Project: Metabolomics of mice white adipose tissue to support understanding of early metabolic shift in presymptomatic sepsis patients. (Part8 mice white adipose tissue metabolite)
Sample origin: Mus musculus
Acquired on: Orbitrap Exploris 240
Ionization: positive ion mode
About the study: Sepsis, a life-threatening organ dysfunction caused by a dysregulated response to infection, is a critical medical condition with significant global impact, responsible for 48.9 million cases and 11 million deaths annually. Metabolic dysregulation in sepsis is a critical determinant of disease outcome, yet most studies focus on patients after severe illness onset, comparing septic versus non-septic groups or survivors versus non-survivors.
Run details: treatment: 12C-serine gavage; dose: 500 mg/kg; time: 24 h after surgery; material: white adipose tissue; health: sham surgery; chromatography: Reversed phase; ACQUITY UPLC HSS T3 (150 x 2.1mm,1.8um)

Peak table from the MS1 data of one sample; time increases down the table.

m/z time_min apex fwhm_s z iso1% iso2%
140.068 1.09 1.0e5 4 - - -
120.966 1.09 9.3e4 3 - - -
84.911 1.09 8.1e4 4 - - -
169.095 1.09 6.0e4 4 - - -
80.948 1.11 2.4e5 2 - - -
275.053 1.11 1.1e5 4 - - -
241.031 1.12 1.8e5 4 - - -
142.026 1.12 1.7e5 4 - - -
243.026 1.12 9.8e4 4 - - -
109.028 1.12 7.1e4 4 - - -
106.050 1.13 5.7e5 3 - - -
148.004 1.13 3.9e5 3 - - -
76.039 1.13 3.5e5 3 - - -
73.969 1.13 2.8e5 4 - - -
170.092 1.13 2.5e5 3 - - -
88.039 1.13 2.2e5 3 - - -
169.986 1.13 1.7e5 2 - - -
98.984 1.13 1.4e5 4 - - -
107.930 1.13 1.0e5 3 - - -
161.128 1.13 9.5e4 3 - - -
97.028 1.13 6.5e4 3 - - -
344.915 1.14 5.6e5 2 - - -
189.160 1.14 4.7e5 3 1 7 -
133.061 1.14 4.3e5 3 - - -
196.968 1.14 2.5e5 3 - - -
108.011 1.14 2.3e5 3 - - -
134.045 1.14 2.3e5 3 - - -
251.037 1.14 2.2e5 2 - - -
206.055 1.14 2.1e5 3 - - -
163.978 1.14 1.0e5 3 - - -
87.055 1.14 9.3e4 3 - - -
116.034 1.14 9.1e4 3 - - -
109.076 1.14 8.4e4 3 - - -
167.091 1.14 7.7e4 5 - - -
252.144 1.14 6.4e4 11 - - -
127.021 1.14 5.6e4 3 - - -
326.938 1.14 5.5e4 3 - - -
86.096 1.15 1.5e5 4 - - -
273.969 1.15 1.2e5 3 - - -
304.956 1.15 9.0e4 3 - - -
429.970 1.15 6.3e4 3 - - -
222.029 1.15 5.4e4 3 - - -
216.063 1.16 5.0e5 3 1 6 -
198.053 1.16 1.4e5 3 - - -
175.144 1.16 6.2e4 3 - - -
118.943 1.17 1.2e5 28 - - -
84.044 1.19 6.0e5 6 1 4 -
101.071 1.19 1.9e5 3 - - -
169.058 1.19 5.5e4 4 - - -
247.001 1.19 5.5e4 3 - - -
346.998 1.21 5.0e5 3 - - -
120.102 1.21 4.9e5 3 - - -
80.049 1.21 2.3e5 12 - - -
132.066 1.21 1.7e5 3 - - -
348.995 1.21 1.6e5 2 - - -
116.962 1.21 5.7e4 16 - - -
358.035 1.22 4.3e5 3 - - -
73.969 1.22 4.0e5 7 - - -
348.006 1.22 3.9e5 3 - - -
296.066 1.22 3.0e5 3 - - -
515.213 1.22 2.6e5 2 - - -
105.110 1.22 2.3e5 3 - - -
125.001 1.22 2.3e5 3 - - -
119.959 1.22 2.1e5 7 - - -
76.076 1.22 1.5e5 3 - - -
350.003 1.22 1.3e5 3 - - -
107.086 1.22 1.1e5 3 - - -
146.938 1.22 7.5e4 50 - - -
71.073 1.22 7.2e4 3 - - -
253.017 1.22 6.8e4 3 - - -
152.086 1.22 6.3e4 3 - - -
360.036 1.22 5.6e4 2 - - -
106.086 1.23 4.4e5 3 - - -
180.087 1.23 4.4e5 5 1 8 -
140.143 1.23 4.1e5 4 - - -
88.076 1.23 2.8e5 8 - - -
135.081 1.23 2.3e5 3 - - -
102.055 1.23 1.8e5 5 - - -
219.027 1.23 1.7e5 3 - - -
145.050 1.23 1.3e5 7 - - -
383.116 1.23 1.2e5 2 - - -
72.961 1.23 1.1e5 12 - - -
85.028 1.23 1.1e5 7 - - -
229.049 1.23 1.1e5 2 - - -
170.092 1.23 9.0e4 5 - - -
163.060 1.23 8.6e4 3 - - -
124.998 1.23 8.0e4 3 - - -
175.988 1.23 7.6e4 9 - - -
159.946 1.23 7.2e4 15 - - -
247.986 1.23 6.1e4 3 - - -
136.986 1.23 5.5e4 15 - - -
113.107 1.23 5.5e4 3 - - -
247.059 1.23 5.3e4 3 - - -
104.071 1.24 1.9e5 3 - - -
134.961 1.24 1.6e5 9 - - -
280.995 1.24 1.1e5 3 - - -
88.076 1.26 2.3e5 3 - - -
160.097 1.26 1.3e5 4 - - -
184.064 1.26 7.5e4 3 - - -
120.102 1.27 5.3e5 4 1 12 -
505.830 1.27 1.7e5 5 1 22 31
148.114 1.27 1.4e5 3 - - -
227.114 1.27 1.1e5 4 - - -
90.091 1.27 1.1e5 4 - - -
150.112 1.29 4.1e5 3 - - -
119.959 1.29 1.6e5 6 - - -
159.076 1.31 1.5e5 3 - - -
176.103 1.31 1.2e5 3 - - -
118.061 1.32 1.7e5 3 - - -
463.808 1.32 5.3e4 5 - - -
173.042 1.33 2.0e5 4 - - -
462.825 1.33 1.8e5 5 1 19 17
164.128 1.33 1.7e5 3 - - -
134.961 1.33 1.4e5 10 - - -
168.087 1.33 1.1e5 3 - - -
132.102 1.33 9.6e4 11 - - -
484.828 1.33 8.9e4 6 - - -
136.953 1.33 7.0e4 13 - - -
480.836 1.33 6.5e4 4 - - -
204.087 1.34 1.5e5 3 - - -
90.948 1.34 7.3e4 14 - - -
400.800 1.34 7.2e4 6 - - -
186.076 1.34 7.1e4 4 - - -
177.956 1.36 1.9e5 41 - - -
113.000 1.36 9.1e4 6 - - -
80.049 1.37 2.9e5 14 - - -
87.044 1.37 8.3e4 3 - - -
115.037 1.38 4.3e5 5 - - -
192.980 1.38 4.0e5 3 - - -
73.969 1.38 3.8e5 27 - - -
292.904 1.38 1.5e5 5 - - -
72.937 1.38 9.0e4 31 - - -
66.116 1.39 2.3e5 3 - - -
193.151 1.39 2.2e5 3 - - -
66.115 1.39 1.9e5 4 - - -
68.130 1.40 2.8e5 3 - - -
163.109 1.40 2.7e5 4 - - -
118.943 1.40 1.9e5 31 - - -
68.129 1.40 1.9e5 4 - - -
119.959 1.40 1.7e5 3 - - -
213.160 1.40 1.3e5 5 - - -
420.788 1.40 9.1e4 5 - - -
88.076 1.41 4.5e5 10 - - -
102.091 1.41 4.1e5 4 - - -
203.086 1.41 3.4e5 4 - - -
75.969 1.41 8.5e4 9 - - -
313.310 1.42 2.0e5 338 - - -
319.223 1.42 1.4e5 6 - - -
114.091 1.43 2.6e5 5 - - -
247.042 1.43 1.1e5 9 - - -
158.962 1.43 8.8e4 13 - - -
140.071 1.43 6.6e4 3 - - -
182.102 1.44 2.1e5 3 - - -
165.076 1.44 1.3e5 3 - - -
224.076 1.44 8.1e4 8 - - -
381.079 1.46 5.6e4 4 - - -
360.150 1.47 6.0e5 4 1 15 -
325.113 1.47 2.9e5 5 - - -
88.076 1.47 2.7e5 4 - - -
365.105 1.47 2.3e5 4 1 12 -
252.144 1.47 1.2e5 4 - - -
72.081 1.47 8.6e4 24 - - -
168.066 1.47 7.9e4 4 - - -
204.087 1.48 2.6e5 3 - - -
186.076 1.48 1.2e5 3 - - -
162.076 1.48 9.0e4 3 - - -
145.134 1.48 6.8e4 285 - - -
244.079 1.48 5.9e4 3 - - -
222.097 1.48 5.5e4 3 - - -
138.055 1.50 4.2e5 4 - - -
173.042 1.50 6.1e4 3 - - -
242.087 1.50 5.5e4 10 - - -
111.055 1.53 1.4e5 3 - - -
100.076 1.55 6.1e5 3 - - -
489.115 1.55 5.3e5 2 - - -
133.074 1.55 3.9e5 3 - - -
252.144 1.55 3.8e5 2 - - -
144.102 1.55 3.3e5 2 - - -
163.940 1.55 2.2e5 6 - - -
134.961 1.55 2.0e5 7 - - -
88.022 1.55 1.1e5 4 - - -
112.051 1.55 8.6e4 4 - - -
159.946 1.55 7.7e4 9 - - -
162.956 1.56 5.1e5 10 - - -
87.044 1.56 4.2e5 3 - - -
172.992 1.56 1.9e5 26 - - -
83.060 1.56 1.1e5 5 - - -
94.065 1.56 6.4e4 3 - - -
181.951 1.56 5.5e4 7 - - -
184.073 1.56 5.5e4 14 - - -
279.884 1.56 5.5e4 3 - - -
143.082 1.56 5.3e4 4 - - -
215.016 1.59 1.5e5 3 - - -
186.106 1.62 1.6e5 3 - - -
292.018 1.62 1.0e5 3 - - -
365.105 1.62 9.2e4 4 - - -
608.089 1.62 7.4e4 7 1 24 -
360.150 1.62 5.7e4 4 - - -
90.091 1.65 5.3e4 25 - - -
88.076 1.70 2.5e5 23 - - -
